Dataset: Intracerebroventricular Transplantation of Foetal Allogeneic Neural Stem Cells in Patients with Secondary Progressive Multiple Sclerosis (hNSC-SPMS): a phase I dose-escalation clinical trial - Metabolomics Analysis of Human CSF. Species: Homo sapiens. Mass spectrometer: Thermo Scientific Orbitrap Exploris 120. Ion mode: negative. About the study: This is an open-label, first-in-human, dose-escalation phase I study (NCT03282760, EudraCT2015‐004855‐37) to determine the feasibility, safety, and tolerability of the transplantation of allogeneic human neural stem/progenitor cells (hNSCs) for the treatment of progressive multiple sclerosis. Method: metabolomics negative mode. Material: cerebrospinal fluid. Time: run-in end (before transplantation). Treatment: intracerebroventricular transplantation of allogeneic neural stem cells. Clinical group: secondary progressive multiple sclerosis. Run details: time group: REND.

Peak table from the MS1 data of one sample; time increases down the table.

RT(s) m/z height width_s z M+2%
185 751.127 2.0e5 3 1 34
185 431.033 1.5e5 4 - -
185 611.384 1.3e5 5 - -
185 449.294 1.1e5 5 - -
185 525.112 1.0e5 10 - -
185 377.290 7.8e4 3 - -
185 377.299 7.7e4 4 - -
185 535.413 7.6e4 5 - -
185 509.119 6.9e4 4 - -
185 157.087 6.5e4 6 - -
185 150.009 6.5e4 6 - -
185 731.121 6.5e4 2 - -
185 391.306 7.0e5 5 - -
185 368.266 2.7e5 10 - -
185 349.055 7.8e4 7 - -
185 870.166 7.4e4 2 - -
185 160.937 7.0e4 2 - -
185 884.082 6.8e4 3 - -
185 155.002 6.0e5 11 - -
185 299.099 3.3e5 5 - -
185 593.373 2.1e5 5 1 -
185 340.203 1.1e5 12 - -
185 425.185 1.1e5 11 - -
185 526.109 9.0e4 2 - -
185 222.125 8.3e4 5 - -
185 534.354 7.9e4 5 - -
185 221.067 7.6e4 2 - -
185 523.062 2.3e5 1 1 -
185 464.113 1.3e5 5 - -
185 227.202 9.2e4 6 - -
185 285.083 7.4e4 12 - -
185 611.329 6.9e4 4 - -
185 237.099 6.3e4 9 - -
186 445.139 4.3e5 2 1 20
186 745.118 1.6e5 2 1 39
186 253.217 1.3e5 11 - -
186 357.014 7.3e4 4 - -
186 803.106 2.7e5 2 1 50
186 94.981 1.4e5 13 - -
186 781.094 1.2e5 2 1 94
186 366.222 8.9e4 4 - -
186 118.970 8.5e4 11 - -
186 146.966 7.8e4 10 - -
186 128.035 7.2e4 10 - -
186 857.093 1.3e6 2 1 77
186 821.117 5.2e5 2 1 62
186 242.176 3.6e5 1 1 -
186 884.112 2.5e5 2 1 58
186 473.385 1.8e5 6 - -
186 412.343 1.3e5 2 - -
186 939.052 8.1e4 1 - -
186 359.047 7.3e4 2 - -
186 371.138 6.5e4 7 - -
186 126.905 5.3e5 16 - -
186 385.118 4.3e5 2 1 20
186 388.299 1.8e5 1 - -
186 149.061 9.3e4 12 - -
186 421.095 8.3e4 2 - -
186 240.081 6.9e4 6 - -
186 463.096 6.8e4 2 - -
187 224.028 7.0e5 5 - -
187 534.409 6.0e5 5 - -
187 225.025 5.1e5 5 - -
187 371.066 3.4e5 2 1 -
187 241.039 1.4e5 2 - -
187 160.937 9.0e4 2 - -
187 389.077 8.9e4 5 - -
187 172.958 8.5e4 5 - -
187 241.217 7.7e4 5 - -
187 329.288 6.6e4 9 - -
187 445.085 1.1e6 2 1 21
187 299.026 7.8e5 2 - -
187 166.040 4.0e5 8 - -
187 374.044 3.7e5 2 - -
187 491.359 3.2e5 2 1 -
187 375.042 2.9e5 2 1 -
187 536.381 1.6e5 12 - -
187 300.026 1.6e5 2 - -
187 599.131 1.4e5 2 - -
187 481.061 1.1e5 2 - -
187 505.106 9.6e4 2 - -
187 163.040 8.8e4 5 - -
187 392.317 8.5e4 5 - -
187 201.957 7.6e4 9 - -
187 474.388 6.4e4 4 - -
187 221.121 6.5e5 11 - -
187 551.130 5.3e5 1 1 28
187 521.101 2.8e5 1 1 -
187 467.314 2.7e5 2 - -
187 301.023 1.3e5 2 - -
187 520.393 6.4e4 9 - -
188 614.125 6.6e5 1 1 28
188 591.100 3.0e5 2 1 -
188 389.040 1.7e5 2 - -
188 519.104 1.7e5 2 1 -
188 599.526 1.1e5 2 - -
188 132.900 1.1e5 9 - -
188 873.142 8.6e4 3 - -
188 291.200 7.3e4 11 - -
188 465.074 7.3e4 1 - -
